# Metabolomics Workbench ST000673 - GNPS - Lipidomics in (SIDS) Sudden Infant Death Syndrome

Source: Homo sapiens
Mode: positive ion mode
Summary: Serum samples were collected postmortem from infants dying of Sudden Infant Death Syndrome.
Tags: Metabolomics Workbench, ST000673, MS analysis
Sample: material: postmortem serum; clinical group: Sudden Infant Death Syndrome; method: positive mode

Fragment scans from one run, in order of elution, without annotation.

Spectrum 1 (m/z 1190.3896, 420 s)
184.073 [11] / 625.516 [3] / 749.506 [6] / 759.563 [2] / 760.588 [28] / 761.590 [6] / 782.571 [9] / 783.560 [10] / 784.583 [6] / 786.600 [79] / 787.606 [16] / 788.618 [4] / 808.584 [100] / 809.593 [15] / 810.602 [64] / 811.602 [12] / 812.599 [4] / 832.586 [3] / 833.584 [8] / 834.602 [5] / 1190.373 [52]

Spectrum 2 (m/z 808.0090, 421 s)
184.073 [55] / 185.077 [6] / 625.513 [9] / 749.509 [14] / 786.598 [67] / 787.604 [100] / 788.605 [42] / 789.609 [2]

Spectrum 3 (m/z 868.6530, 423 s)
184.073 [12] / 810.602 [100]

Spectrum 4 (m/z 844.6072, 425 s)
184.074 [13] / 786.599 [100]

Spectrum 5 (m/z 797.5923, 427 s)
184.073 [85] / 185.077 [8] / 603.534 [3] / 625.516 [11] / 656.561 [2] / 749.507 [17] / 786.599 [100] / 787.606 [13] / 788.608 [4] / 789.611 [4]

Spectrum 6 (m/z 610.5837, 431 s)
59.063 [11] / 264.267 [1] / 283.262 [3] / 311.257 [1] / 312.265 [1] / 313.274 [2] / 314.276 [3] / 315.284 [1] / 335.254 [1] / 336.263 [2] / 337.265 [1] / 337.274 [1] / 338.282 [1] / 339.278 [1] / 340.277 [1] / 369.348 [1] / 534.517 [1] / 575.495 [10] / 575.548 [1] / 592.582 [1] / 593.501 [6] / 610.587 [100]

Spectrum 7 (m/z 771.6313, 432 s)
184.074 [37] / 629.551 [7] / 630.555 [100]

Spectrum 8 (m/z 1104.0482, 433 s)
534.527 [67] / 552.534 [39] / 786.597 [47] / 786.621 [19] / 787.591 [49] / 787.623 [17] / 792.617 [22] / 793.539 [19] / 793.608 [31] / 794.617 [56] / 801.091 [27] / 801.556 [40] / 801.597 [49] / 808.548 [14] / 808.588 [100] / 809.576 [46] / 810.577 [20] / 811.619 [25] / 812.609 [20] / 813.632 [21] / 816.604 [14] / 1104.057 [18]

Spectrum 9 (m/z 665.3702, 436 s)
159.080 [6] / 215.144 [9] / 259.075 [3] / 271.205 [8] / 279.116 [6] / 297.130 [4] / 305.030 [3] / 315.134 [7] / 335.172 [7] / 353.193 [4] / 361.100 [4] / 417.159 [5] / 485.285 [3] / 511.203 [7] / 567.264 [62] / 605.317 [20] / 623.321 [100] / 630.517 [3] / 630.548 [2] / 647.592 [2] / 647.608 [2] / 665.364 [54]

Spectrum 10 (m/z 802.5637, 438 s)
184.075 [37] / 185.076 [4] / 219.176 [3] / 220.183 [3] / 385.275 [29] / 418.308 [14] / 661.555 [10] / 661.577 [4] / 742.533 [2] / 742.577 [5] / 744.589 [100] / 749.469 [5] / 774.608 [4] / 775.585 [2] / 786.589 [4] / 796.621 [4]

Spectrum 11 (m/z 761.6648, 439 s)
124.999 [2] / 184.073 [100] / 185.076 [32] / 186.078 [10] / 743.632 [4]

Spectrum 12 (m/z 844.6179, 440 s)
184.073 [14] / 785.543 [6] / 786.600 [100] / 844.624 [72]

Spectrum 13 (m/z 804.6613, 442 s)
184.073 [14] / 389.306 [3] / 580.540 [3] / 746.607 [100] / 804.651 [23]

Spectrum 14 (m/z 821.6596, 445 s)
184.074 [33] / 185.077 [5] / 762.602 [8] / 763.605 [100]

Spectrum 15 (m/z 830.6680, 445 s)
184.073 [18] / 606.555 [3] / 772.620 [100] / 830.673 [76]

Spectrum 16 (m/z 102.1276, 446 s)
58.070 [17] / 60.048 [76] / 60.085 [14] / 72.084 [3] / 74.100 [9] / 102.129 [100]

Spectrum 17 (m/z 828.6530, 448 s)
184.074 [27] / 385.271 [2] / 630.603 [2] / 758.546 [3] / 762.579 [3] / 768.600 [5] / 769.481 [4] / 770.603 [100] / 774.588 [3] / 788.619 [4] / 811.636 [3] / 812.679 [2] / 822.639 [3] / 823.613 [2] / 828.654 [60]

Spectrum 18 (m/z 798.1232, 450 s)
125.000 [3] / 184.073 [100] / 185.077 [13] / 601.516 [4] / 624.565 [3] / 627.530 [3] / 650.582 [7] / 657.571 [3] / 725.510 [7] / 748.557 [5] / 751.524 [4] / 762.599 [40] / 763.603 [3] / 774.575 [11] / 784.581 [50] / 785.583 [9] / 785.648 [17] / 786.601 [3] / 788.613 [32] / 789.619 [16] / 790.620 [9] / 798.114 [28]

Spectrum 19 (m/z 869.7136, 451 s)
184.073 [19] / 786.597 [3] / 810.561 [3] / 811.599 [10] / 811.666 [100] / 869.716 [15]

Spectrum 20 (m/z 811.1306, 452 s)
125.000 [2] / 184.074 [100] / 605.550 [3] / 627.531 [9] / 628.536 [6] / 751.524 [13] / 752.529 [9] / 774.576 [3] / 788.616 [12] / 793.657 [4]

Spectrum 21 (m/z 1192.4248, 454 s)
184.071 [23] / 725.524 [8] / 762.595 [16] / 784.577 [28] / 785.587 [23] / 785.651 [42] / 786.599 [29] / 786.652 [21] / 787.671 [8] / 788.618 [67] / 789.616 [20] / 807.627 [35] / 808.600 [25] / 808.648 [16] / 810.593 [100] / 811.603 [65] / 811.674 [41] / 812.622 [13] / 812.668 [19] / 833.643 [35] / 834.604 [8] / 834.650 [18]

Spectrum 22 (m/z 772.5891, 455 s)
184.073 [100] / 631.565 [80]

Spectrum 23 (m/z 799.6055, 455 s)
184.073 [100] / 185.076 [6] / 627.530 [6] / 658.582 [9] / 751.522 [7] / 781.661 [5] / 788.613 [63] / 789.617 [9]

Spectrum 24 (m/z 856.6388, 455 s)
184.073 [12] / 194.118 [1] / 761.518 [1] / 791.554 [1] / 797.496 [1] / 798.632 [13] / 853.872 [1] / 856.642 [100]

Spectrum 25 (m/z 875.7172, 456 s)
184.073 [11] / 788.614 [100]

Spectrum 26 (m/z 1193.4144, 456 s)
184.071 [7] / 627.521 [3] / 752.518 [3] / 785.654 [3] / 786.595 [6] / 787.604 [6] / 787.683 [5] / 788.619 [54] / 789.620 [7] / 790.610 [4] / 807.610 [3] / 809.593 [5] / 809.647 [3] / 810.600 [57] / 811.600 [15] / 812.589 [3] / 812.621 [4] / 813.611 [5] / 814.620 [4] / 833.660 [4] / 836.614 [7] / 1193.405 [100]

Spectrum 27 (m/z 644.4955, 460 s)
133.085 [2] / 177.109 [2] / 221.137 [1] / 250.251 [2] / 262.253 [23] / 280.265 [3] / 339.295 [1] / 459.283 [9] / 608.570 [5] / 608.605 [1] / 626.589 [52] / 627.542 [1] / 644.503 [100]

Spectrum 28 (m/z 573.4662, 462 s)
59.064 [42] / 369.351 [13] / 370.347 [13] / 463.381 [11] / 556.419 [16] / 573.468 [100]

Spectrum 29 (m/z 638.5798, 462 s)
283.263 [2] / 311.294 [2] / 337.276 [5] / 338.277 [10] / 339.287 [11] / 340.293 [11] / 341.297 [9] / 602.527 [3] / 603.525 [100] / 620.589 [3] / 621.537 [12]

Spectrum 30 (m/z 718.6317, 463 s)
83.088 [2] / 100.113 [28] / 184.074 [41] / 185.079 [1] / 577.522 [3] / 603.535 [18] / 658.483 [5] / 683.610 [2] / 718.633 [100]

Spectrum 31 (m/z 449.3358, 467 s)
59.063 [73] / 366.174 [3] / 419.312 [27] / 449.336 [100]

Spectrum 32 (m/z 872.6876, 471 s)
184.073 [26] / 813.681 [5] / 814.678 [100]

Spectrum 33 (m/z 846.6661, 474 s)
184.073 [23] / 787.565 [4] / 787.667 [6] / 788.666 [100]

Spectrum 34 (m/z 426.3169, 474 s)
60.084 [1] / 86.099 [3] / 97.103 [1] / 100.114 [1] / 118.923 [2] / 136.935 [1] / 162.947 [19] / 184.070 [3] / 222.012 [1] / 222.023 [4] / 241.165 [1] / 264.268 [14] / 404.329 [3] / 417.311 [16] / 426.318 [100]

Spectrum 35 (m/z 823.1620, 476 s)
184.072 [67] / 185.077 [6] / 526.324 [5] / 626.545 [5] / 626.587 [21] / 627.582 [9] / 652.585 [10] / 653.589 [10] / 750.555 [4] / 750.579 [17] / 751.565 [8] / 751.583 [8] / 765.615 [3] / 776.585 [9] / 776.615 [8] / 777.566 [8] / 777.593 [19] / 809.652 [81] / 810.645 [100] / 811.636 [2] / 813.661 [7] / 823.155 [49]

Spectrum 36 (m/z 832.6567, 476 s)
184.072 [6] / 361.274 [5] / 472.352 [5] / 484.276 [1] / 517.845 [1] / 612.613 [4] / 613.613 [1] / 630.616 [4] / 649.500 [1] / 649.527 [1] / 691.600 [2] / 691.623 [1] / 773.514 [2] / 773.534 [1] / 773.593 [1] / 774.638 [19] / 792.557 [2] / 797.663 [1] / 803.110 [4] / 815.646 [1] / 829.992 [1] / 832.652 [100]

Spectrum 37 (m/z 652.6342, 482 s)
59.063 [9] / 121.097 [1] / 236.236 [2] / 262.248 [1] / 263.238 [1] / 297.278 [4] / 311.294 [3] / 355.284 [10] / 379.284 [11] / 407.313 [3] / 407.331 [1] / 411.355 [4] / 435.349 [6] / 463.391 [2] / 519.452 [2] / 547.469 [3] / 575.500 [4] / 594.575 [2] / 617.546 [1] / 617.627 [1] / 634.602 [2] / 652.627 [100]

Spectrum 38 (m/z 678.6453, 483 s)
59.063 [12] / 184.073 [1] / 261.217 [2] / 379.286 [9] / 381.298 [9] / 383.315 [13] / 461.362 [7] / 489.393 [6] / 517.425 [11] / 563.536 [1] / 577.568 [1] / 580.538 [4] / 584.576 [1] / 601.520 [6] / 602.590 [4] / 643.535 [1] / 660.622 [2] / 661.488 [1] / 661.516 [2] / 661.538 [4] / 676.491 [1] / 678.649 [100]

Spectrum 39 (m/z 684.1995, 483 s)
147.065 [1] / 207.031 [1] / 221.084 [5] / 223.064 [1] / 266.997 [4] / 268.972 [1] / 281.050 [4] / 295.098 [2] / 341.017 [26] / 355.070 [13] / 355.097 [1] / 400.983 [3] / 429.089 [24] / 475.000 [2] / 489.072 [2] / 638.131 [1] / 684.200 [100]

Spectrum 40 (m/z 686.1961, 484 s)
221.085 [3] / 223.079 [3] / 267.003 [2] / 281.052 [4] / 341.019 [11] / 342.006 [8] / 343.006 [4] / 343.023 [3] / 355.069 [6] / 356.061 [2] / 357.067 [2] / 400.976 [3] / 429.078 [6] / 429.103 [9] / 430.099 [4] / 431.071 [8] / 431.095 [15] / 686.202 [100]

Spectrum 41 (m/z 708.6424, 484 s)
59.063 [8] / 88.075 [8] / 88.113 [100] / 89.118 [3] / 184.071 [23] / 185.075 [11] / 191.112 [2] / 262.253 [2] / 265.271 [4] / 439.220 [3] / 593.515 [6] / 603.587 [42] / 621.599 [6] / 663.451 [8] / 667.222 [17] / 673.640 [4] / 690.541 [14] / 691.464 [8] / 691.568 [8] / 691.702 [4]

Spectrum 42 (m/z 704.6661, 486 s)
59.064 [13] / 184.074 [4] / 185.075 [1] / 262.253 [1] / 628.602 [3] / 646.609 [1] / 702.419 [1] / 704.665 [100]

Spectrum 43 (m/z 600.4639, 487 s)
89.061 [3] / 133.089 [7] / 175.093 [1] / 177.115 [4] / 257.248 [1] / 313.273 [5] / 327.295 [3] / 341.313 [1] / 371.229 [5] / 383.317 [5] / 415.228 [1] / 415.258 [20] / 565.520 [15] / 565.551 [1] / 583.447 [6] / 600.467 [100]

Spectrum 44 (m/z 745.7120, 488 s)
184.073 [13] / 185.080 [2] / 262.251 [14] / 264.267 [12] / 467.410 [2] / 598.602 [3] / 604.538 [4] / 610.587 [8] / 610.609 [4] / 628.602 [100] / 646.610 [38] / 745.717 [27]

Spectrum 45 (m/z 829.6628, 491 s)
184.074 [18] / 185.077 [4] / 264.268 [7] / 265.272 [5] / 619.620 [5] / 630.623 [5] / 631.617 [31] / 633.635 [3] / 648.630 [5] / 649.629 [34] / 667.640 [3] / 764.592 [3] / 811.684 [100] / 823.667 [14]

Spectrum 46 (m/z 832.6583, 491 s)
184.073 [100] / 185.077 [11] / 361.275 [9] / 385.273 [14] / 448.355 [9] / 519.436 [8] / 597.485 [9] / 612.603 [14] / 630.614 [11] / 649.515 [73] / 652.643 [11] / 669.657 [10] / 670.670 [23] / 691.592 [9] / 759.569 [8] / 773.510 [86] / 774.636 [83] / 776.561 [9] / 797.660 [52] / 803.114 [8] / 814.692 [30] / 829.695 [9]

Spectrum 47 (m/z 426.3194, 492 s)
81.073 [2] / 88.111 [2] / 89.063 [2] / 100.112 [2] / 114.055 [1] / 162.948 [11] / 239.147 [3] / 240.158 [3] / 262.251 [4] / 264.275 [5] / 409.401 [5] / 417.312 [28] / 426.316 [100]

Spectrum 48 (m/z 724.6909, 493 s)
59.063 [10] / 114.094 [2] / 114.108 [1] / 184.072 [1] / 341.304 [1] / 361.272 [6] / 484.293 [1] / 608.384 [2] / 666.637 [2] / 689.484 [3] / 724.691 [100]

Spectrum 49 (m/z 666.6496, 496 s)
59.063 [8] / 236.237 [1] / 300.291 [2] / 311.290 [5] / 341.305 [2] / 342.308 [2] / 343.314 [1] / 363.297 [1] / 364.295 [2] / 369.322 [1] / 369.342 [2] / 393.295 [1] / 534.531 [1] / 551.508 [1] / 575.503 [1] / 617.598 [1] / 630.613 [4] / 631.536 [3] / 631.563 [13] / 648.628 [13] / 649.572 [6] / 666.642 [100]

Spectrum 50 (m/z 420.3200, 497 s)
88.115 [7] / 118.917 [3] / 149.025 [7] / 162.946 [12] / 171.127 [5] / 187.150 [2] / 222.017 [5] / 264.264 [13] / 272.242 [4] / 281.009 [3] / 295.002 [4] / 295.205 [3] / 313.002 [19] / 325.040 [19] / 367.210 [7] / 367.334 [10] / 385.257 [5] / 385.304 [10] / 385.346 [7] / 403.156 [3] / 411.314 [42] / 420.319 [100]

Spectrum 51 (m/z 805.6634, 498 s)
143.153 [13] / 184.073 [100] / 185.075 [25] / 186.078 [22] / 508.410 [15] / 531.400 [11] / 622.496 [28] / 626.574 [7] / 746.462 [10] / 746.521 [11] / 747.598 [11] / 747.633 [12] / 750.571 [16] / 764.590 [9] / 786.609 [23] / 787.602 [23] / 787.661 [51] / 787.695 [13] / 788.535 [14] / 788.642 [22] / 801.676 [69] / 802.688 [15]

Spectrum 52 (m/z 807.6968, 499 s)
184.072 [7] / 185.076 [2] / 308.295 [2] / 624.502 [4] / 624.571 [7] / 624.631 [4] / 708.552 [1] / 748.502 [3] / 748.556 [8] / 748.620 [15] / 749.631 [3] / 764.563 [1] / 772.655 [1] / 790.675 [2] / 791.637 [1] / 802.683 [1] / 802.695 [1] / 803.702 [1] / 804.969 [1] / 807.688 [100]

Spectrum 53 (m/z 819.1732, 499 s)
184.075 [69] / 185.077 [13] / 641.603 [11] / 652.586 [14] / 652.612 [15] / 653.596 [10] / 760.605 [9] / 761.574 [9] / 761.591 [23] / 764.597 [19] / 765.592 [25] / 776.593 [23] / 777.585 [11] / 801.686 [75] / 802.686 [84] / 812.666 [16] / 813.672 [27] / 813.693 [40] / 814.612 [8] / 814.661 [13] / 814.689 [49] / 819.162 [100]

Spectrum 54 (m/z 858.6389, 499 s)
184.074 [5] / 385.272 [12] / 474.370 [8] / 633.647 [2] / 717.626 [3] / 763.495 [4] / 764.575 [4] / 775.510 [1] / 793.555 [1] / 795.695 [2] / 798.572 [2] / 799.528 [1] / 799.548 [2] / 800.646 [16] / 813.689 [2] / 815.555 [2] / 815.607 [1] / 823.661 [9] / 835.664 [1] / 840.626 [1] / 841.678 [1] / 858.631 [100]

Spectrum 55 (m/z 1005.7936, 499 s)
280.265 [11] / 282.278 [35] / 308.293 [43] / 330.275 [9] / 561.519 [6] / 583.503 [21] / 609.524 [14] / 611.530 [4] / 615.570 [4] / 646.650 [6] / 720.511 [4] / 748.517 [14] / 823.647 [5] / 823.667 [7] / 835.645 [7] / 911.608 [4] / 920.656 [8] / 945.589 [3] / 970.751 [14] / 971.647 [6] / 988.767 [100] / 1005.783 [40]

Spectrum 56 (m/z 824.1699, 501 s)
184.075 [12] / 640.597 [73] / 641.605 [36] / 764.586 [100] / 765.594 [74] / 810.636 [5] / 811.643 [5] / 812.604 [4] / 824.168 [19]

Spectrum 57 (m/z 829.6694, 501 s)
184.071 [80] / 185.074 [17] / 186.074 [6] / 632.556 [3] / 632.637 [5] / 640.600 [13] / 646.496 [4] / 652.588 [8] / 652.611 [4] / 742.548 [3] / 764.581 [21] / 771.606 [3] / 772.587 [4] / 776.584 [18] / 777.597 [5] / 794.688 [3] / 811.713 [5] / 812.630 [6] / 812.691 [9] / 823.661 [100] / 824.685 [5] / 827.086 [3]

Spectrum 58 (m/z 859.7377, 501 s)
184.073 [22] / 758.577 [2] / 760.552 [2] / 760.587 [2] / 772.622 [4] / 786.581 [4] / 786.604 [3] / 800.528 [3] / 801.682 [100] / 810.668 [2] / 816.597 [2] / 824.681 [4] / 835.660 [2]

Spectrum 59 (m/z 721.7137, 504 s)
59.064 [27] / 74.099 [5] / 264.268 [25] / 282.280 [3] / 574.592 [3] / 580.541 [6] / 586.594 [9] / 604.600 [100] / 612.607 [4] / 622.612 [29] / 630.617 [31] / 648.628 [13] / 661.505 [3] / 721.719 [54]

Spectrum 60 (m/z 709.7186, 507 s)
59.064 [2] / 88.114 [21] / 252.271 [1] / 264.267 [5] / 265.271 [1] / 282.281 [1] / 340.346 [1] / 586.590 [2] / 586.605 [1] / 604.600 [20] / 622.608 [8] / 630.618 [2] / 631.620 [2] / 632.624 [6] / 633.627 [1] / 648.629 [1] / 650.616 [1] / 650.642 [2] / 709.712 [100]

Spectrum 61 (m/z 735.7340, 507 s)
88.113 [32] / 184.072 [4] / 264.269 [7] / 282.278 [1] / 600.604 [1] / 612.602 [2] / 630.617 [33] / 648.626 [13] / 735.730 [100]

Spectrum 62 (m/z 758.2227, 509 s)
147.066 [2] / 184.073 [4] / 207.032 [2] / 221.085 [3] / 266.998 [1] / 281.051 [17] / 295.103 [1] / 326.966 [1] / 341.018 [8] / 355.070 [5] / 415.035 [6] / 429.088 [9] / 475.009 [1] / 503.106 [14] / 758.220 [100]

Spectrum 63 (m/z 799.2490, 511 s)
59.062 [9] / 149.028 [2] / 184.073 [32] / 391.279 [2] / 599.496 [3] / 616.176 [1] / 723.489 [5] / 758.554 [7] / 759.569 [5] / 760.578 [17] / 760.643 [2] / 779.626 [2] / 780.538 [5] / 781.534 [1] / 781.559 [5] / 782.248 [1] / 782.501 [3] / 782.530 [2] / 782.544 [1] / 782.565 [9] / 782.612 [3] / 799.250 [100]
